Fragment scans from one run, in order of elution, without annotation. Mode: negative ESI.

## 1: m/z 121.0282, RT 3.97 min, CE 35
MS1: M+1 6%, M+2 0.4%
strong (>30%): 121.028
medium (5-30%): 93.033
weak (<5%): 108.021 94.029 87.104 84.914 67.039

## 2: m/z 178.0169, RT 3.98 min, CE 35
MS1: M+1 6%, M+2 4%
strong (>30%): 178.017
medium (5-30%): 80.964 150.022 106.979 70.028 79.956
weak (<5%): 121.990 133.990 94.979 114.055 148.999 60.992 68.013

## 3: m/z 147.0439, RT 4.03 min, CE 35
strong (>30%): 59.012 85.028 87.007 120.065 70.029
medium (5-30%): 122.039

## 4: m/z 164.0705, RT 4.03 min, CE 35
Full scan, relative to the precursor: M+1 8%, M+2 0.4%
strong (>30%): 147.044 164.070 72.008
medium (5-30%): 148.047
weak (<5%): 121.028 103.054 119.049 80.964 146.997 91.039 147.020 147.096

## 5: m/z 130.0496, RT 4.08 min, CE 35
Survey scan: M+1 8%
strong (>30%): 88.039
medium (5-30%): 130.050 58.028
weak (<5%): 89.043 88.017 87.044 88.063 59.996 113.023

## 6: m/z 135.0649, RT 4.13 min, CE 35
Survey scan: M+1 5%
strong (>30%): 87.044
medium (5-30%): 135.065 85.028 69.033 109.941 71.012 55.018
weak (<5%): 88.047 94.979 90.970 103.039 87.022 75.007

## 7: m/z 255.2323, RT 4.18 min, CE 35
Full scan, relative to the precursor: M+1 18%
strong (>30%): 255.232
weak (<5%): 88.039

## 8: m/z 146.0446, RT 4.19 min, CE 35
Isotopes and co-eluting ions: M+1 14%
strong (>30%): 102.055 146.044 74.023 59.012 85.028
medium (5-30%): 84.044 87.007 58.029 103.002 67.880

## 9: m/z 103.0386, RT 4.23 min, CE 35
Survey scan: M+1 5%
strong (>30%): 59.012 73.028 103.039
weak (<5%): 60.008 57.033

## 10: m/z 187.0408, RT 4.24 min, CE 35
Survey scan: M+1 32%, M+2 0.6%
strong (>30%): 187.041 115.019
weak (<5%): 116.023 71.012 114.023 143.106 114.986 149.985 102.055 143.070

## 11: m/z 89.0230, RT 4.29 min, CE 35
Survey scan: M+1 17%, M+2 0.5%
strong (>30%): 89.023
weak (<5%): 87.007 71.012

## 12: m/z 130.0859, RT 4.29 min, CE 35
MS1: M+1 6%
strong (>30%): 130.086
medium (5-30%): 88.039
weak (<5%): 58.028

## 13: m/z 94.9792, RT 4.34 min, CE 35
strong (>30%): 76.969 94.979

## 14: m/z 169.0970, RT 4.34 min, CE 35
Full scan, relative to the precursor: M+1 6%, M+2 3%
strong (>30%): 169.097
medium (5-30%): 130.086 125.096 71.012 125.034
weak (<5%): 81.951 126.091 99.043 159.058 105.103 97.961

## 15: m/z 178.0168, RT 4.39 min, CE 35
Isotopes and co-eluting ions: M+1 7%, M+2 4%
strong (>30%): 178.017
medium (5-30%): 80.964 106.979 150.022 70.028 79.956
weak (<5%): 134.035 121.990 114.055 133.990 60.992 94.979 149.971

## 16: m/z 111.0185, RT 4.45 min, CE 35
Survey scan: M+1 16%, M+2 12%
strong (>30%): 68.994
medium (5-30%): 91.242 72.108 54.282 65.060

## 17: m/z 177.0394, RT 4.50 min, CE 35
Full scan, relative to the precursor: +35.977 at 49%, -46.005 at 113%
strong (>30%): 80.964 70.028 108.933 89.023 88.039 149.000 161.044 79.956 167.808 56.892

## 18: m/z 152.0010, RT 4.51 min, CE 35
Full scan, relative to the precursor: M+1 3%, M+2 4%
strong (>30%): 152.001
medium (5-30%): 106.979 79.956 80.964
weak (<5%): 88.039 149.986

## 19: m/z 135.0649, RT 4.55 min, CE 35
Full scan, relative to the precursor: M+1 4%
strong (>30%): 87.044
medium (5-30%): 85.028 109.941 135.065 71.012 55.018 69.033
weak (<5%): 90.970 92.024 94.979 75.007 88.047 63.961 103.039 73.028 118.029 64.969 87.022 118.090

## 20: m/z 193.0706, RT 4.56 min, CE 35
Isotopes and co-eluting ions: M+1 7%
strong (>30%): 101.023 118.029 71.012 59.012 85.028 73.028
medium (5-30%): 113.023 83.012 99.007 72.992 111.007
weak (<5%): 149.060 95.013 87.007 118.850 55.017 130.022 92.083 57.033 54.039

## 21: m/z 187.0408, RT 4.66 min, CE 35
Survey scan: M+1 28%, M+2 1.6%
strong (>30%): 187.041 115.019
weak (<5%): 143.070 127.050 125.070 71.012 116.023 125.096 145.061 102.054 114.023 143.107 58.969

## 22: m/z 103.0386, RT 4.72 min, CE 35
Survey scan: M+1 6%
strong (>30%): 73.028 59.024 59.012
medium (5-30%): 103.039 60.008 57.033
weak (<5%): 85.028

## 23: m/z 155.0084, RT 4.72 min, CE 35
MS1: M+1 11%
strong (>30%): 111.019
medium (5-30%): 112.022
weak (<5%): 111.050 110.983 155.010

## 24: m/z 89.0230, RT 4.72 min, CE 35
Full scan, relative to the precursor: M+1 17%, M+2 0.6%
strong (>30%): 89.023
weak (<5%): 71.012 87.007

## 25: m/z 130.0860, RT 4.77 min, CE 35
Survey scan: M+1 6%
strong (>30%): 130.086
weak (<5%): 59.024

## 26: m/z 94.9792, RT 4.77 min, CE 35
strong (>30%): 76.969 94.979

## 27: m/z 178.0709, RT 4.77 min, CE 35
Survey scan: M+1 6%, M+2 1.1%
strong (>30%): 60.992
medium (5-30%): 116.070
weak (<5%): 61.987 59.984 80.964

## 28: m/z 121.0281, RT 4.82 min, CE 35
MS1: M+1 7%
strong (>30%): 121.028
medium (5-30%): 93.033
weak (<5%): 79.956 108.020 101.926

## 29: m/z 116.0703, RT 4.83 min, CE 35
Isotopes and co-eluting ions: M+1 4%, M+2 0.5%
strong (>30%): 59.984 74.023 116.070
medium (5-30%): 60.992 86.023 73.028 72.968 98.023 72.044 59.012
weak (<5%): 71.012 70.896 50.020

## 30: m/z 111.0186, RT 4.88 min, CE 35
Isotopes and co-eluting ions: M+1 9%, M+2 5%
strong (>30%): 111.019
medium (5-30%): 67.029 83.012 91.868 96.004
weak (<5%): 96.901 58.969

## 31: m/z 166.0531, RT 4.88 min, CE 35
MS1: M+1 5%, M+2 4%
strong (>30%): 166.053 79.956
weak (<5%): 68.994 80.964 122.031

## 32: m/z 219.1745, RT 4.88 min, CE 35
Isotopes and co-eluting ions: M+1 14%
strong (>30%): 219.175
weak (<5%): 101.070

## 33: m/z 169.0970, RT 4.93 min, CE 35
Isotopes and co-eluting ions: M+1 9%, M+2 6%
strong (>30%): 169.097
medium (5-30%): 71.012
weak (<5%): 125.096 130.086 112.943 126.029

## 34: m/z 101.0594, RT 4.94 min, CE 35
strong (>30%): 56.994 101.059 60.992
medium (5-30%): 61.987
weak (<5%): 73.028 99.041 79.081

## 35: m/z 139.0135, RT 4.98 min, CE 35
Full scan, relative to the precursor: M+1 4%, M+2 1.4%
strong (>30%): 95.024
medium (5-30%): 67.029
weak (<5%): 96.027 94.999 139.014 95.045 95.051

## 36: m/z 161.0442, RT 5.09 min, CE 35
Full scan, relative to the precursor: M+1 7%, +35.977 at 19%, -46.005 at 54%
strong (>30%): 147.044 96.965 120.044 119.024 101.023 59.012 80.930 61.987

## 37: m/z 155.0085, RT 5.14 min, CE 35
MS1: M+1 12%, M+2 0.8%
strong (>30%): 111.019
medium (5-30%): 109.039
weak (<5%): 112.022 155.009 137.034 137.982 84.008 93.044 110.989 93.033 111.044 111.052 72.992

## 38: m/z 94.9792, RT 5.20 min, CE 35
strong (>30%): 76.969 94.979

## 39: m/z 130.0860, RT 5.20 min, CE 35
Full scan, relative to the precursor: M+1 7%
strong (>30%): 130.086
weak (<5%): 59.024 86.060 87.044 62.970

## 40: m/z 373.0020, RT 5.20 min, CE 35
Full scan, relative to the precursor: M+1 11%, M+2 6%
strong (>30%): 199.037
medium (5-30%): 62.963
weak (<5%): 80.973 198.953 199.110

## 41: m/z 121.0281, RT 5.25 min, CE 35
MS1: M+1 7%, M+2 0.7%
strong (>30%): 121.028
medium (5-30%): 93.033 71.012
weak (<5%): 94.991 89.022 79.956

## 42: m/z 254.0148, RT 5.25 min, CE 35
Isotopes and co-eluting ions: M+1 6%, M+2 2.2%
strong (>30%): 61.987
weak (<5%): 166.053 188.204

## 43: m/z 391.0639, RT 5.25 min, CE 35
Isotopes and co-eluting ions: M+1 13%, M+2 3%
strong (>30%): 199.037
medium (5-30%): 62.963
weak (<5%): 129.018 80.973 198.959

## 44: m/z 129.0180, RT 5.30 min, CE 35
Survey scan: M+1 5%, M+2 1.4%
strong (>30%): 67.018 58.992 68.994 57.033
medium (5-30%): 85.028 129.018 83.012
weak (<5%): 86.023 71.013 65.046 90.922

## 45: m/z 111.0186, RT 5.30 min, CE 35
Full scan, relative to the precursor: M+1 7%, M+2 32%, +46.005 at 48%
strong (>30%): 83.012 111.018
medium (5-30%): 67.029 65.912 62.961

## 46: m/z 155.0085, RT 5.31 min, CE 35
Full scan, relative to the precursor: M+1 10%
strong (>30%): 113.060 113.034 90.970
medium (5-30%): 96.044 112.022

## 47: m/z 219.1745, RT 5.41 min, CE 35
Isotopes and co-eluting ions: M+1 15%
strong (>30%): 219.175
weak (<5%): 144.044

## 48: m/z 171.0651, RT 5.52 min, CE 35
strong (>30%): 154.946
medium (5-30%): 155.045 155.945
weak (<5%): 111.055 114.018 58.028 76.969 127.050 96.008 129.091 71.012 70.028 87.055 131.045 101.071 99.007 111.080 111.007 102.955 112.986 129.055

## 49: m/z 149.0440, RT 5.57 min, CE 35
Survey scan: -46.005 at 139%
strong (>30%): 108.019 121.982 134.018 91.241 96.211 77.498 70.673 101.443

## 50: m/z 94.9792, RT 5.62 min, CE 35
strong (>30%): 76.969 94.979

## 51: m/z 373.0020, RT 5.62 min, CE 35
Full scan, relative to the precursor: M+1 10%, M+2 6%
strong (>30%): 199.037
medium (5-30%): 62.963 198.954 129.018
weak (<5%): 80.973 216.965 85.028 111.007 180.942 57.033 199.006 199.105 266.980

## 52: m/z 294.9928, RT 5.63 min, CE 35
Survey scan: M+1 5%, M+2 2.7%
strong (>30%): 111.007 155.014 138.986 120.976 232.993 188.985
medium (5-30%): 129.018 83.012 144.995 189.002
weak (<5%): 251.003 160.990 85.028 170.992 210.116 110.974 162.190 218.182

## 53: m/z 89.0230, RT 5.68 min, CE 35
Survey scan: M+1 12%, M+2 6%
strong (>30%): 74.989
medium (5-30%): 59.012 80.915 75.961 73.955 82.112

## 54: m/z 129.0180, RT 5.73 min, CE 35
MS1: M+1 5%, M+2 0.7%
strong (>30%): 67.017 57.033
medium (5-30%): 58.992 68.994 85.028 129.018 71.012
weak (<5%): 68.021 83.012 55.018 83.063

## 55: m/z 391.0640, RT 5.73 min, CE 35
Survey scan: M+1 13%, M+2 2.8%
strong (>30%): 199.037
medium (5-30%): 62.963 129.018
weak (<5%): 80.973 111.007 85.028 191.019 155.015 198.967 57.033

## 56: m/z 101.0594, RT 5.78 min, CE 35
strong (>30%): 60.008 59.013 57.033 59.024
medium (5-30%): 59.010 73.028 59.049

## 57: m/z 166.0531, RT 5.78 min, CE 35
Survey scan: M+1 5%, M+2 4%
strong (>30%): 166.053 79.956
weak (<5%): 68.994 80.964 122.966 79.977

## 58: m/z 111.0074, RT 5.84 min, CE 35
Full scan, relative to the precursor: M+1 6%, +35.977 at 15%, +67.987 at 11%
strong (>30%): 68.994 66.033
medium (5-30%): 86.023 69.033

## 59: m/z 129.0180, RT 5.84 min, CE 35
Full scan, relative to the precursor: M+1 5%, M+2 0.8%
strong (>30%): 88.039 102.018 70.029
medium (5-30%): 87.044 59.012 67.930 57.033 69.087

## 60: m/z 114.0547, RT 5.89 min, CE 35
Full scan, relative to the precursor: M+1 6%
strong (>30%): 114.055
weak (<5%): 66.033 71.012 86.023

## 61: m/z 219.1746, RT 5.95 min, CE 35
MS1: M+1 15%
strong (>30%): 219.175
weak (<5%): 114.055

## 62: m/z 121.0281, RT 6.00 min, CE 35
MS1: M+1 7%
strong (>30%): 121.028
medium (5-30%): 93.033 94.992
weak (<5%): 91.245 90.158 69.785 75.344 54.559

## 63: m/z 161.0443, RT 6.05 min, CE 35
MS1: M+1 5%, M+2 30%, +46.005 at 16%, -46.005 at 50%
strong (>30%): 101.023 120.044 71.012 119.024 119.049 103.002 96.965 98.039 59.013 132.960 91.118 66.991

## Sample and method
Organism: Mus musculus
Instrument: Thermo Q Exactive Orbitrap
Preparation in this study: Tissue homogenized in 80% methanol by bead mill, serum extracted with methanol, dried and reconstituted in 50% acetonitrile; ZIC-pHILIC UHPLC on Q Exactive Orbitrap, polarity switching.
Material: fetal brain
Time: embryonic day 10
Health: normal pregnancy (euglycemic)
Genotype: wild type dam
Treatment: 13C-glucose infusion of dam for 3 hours
Title: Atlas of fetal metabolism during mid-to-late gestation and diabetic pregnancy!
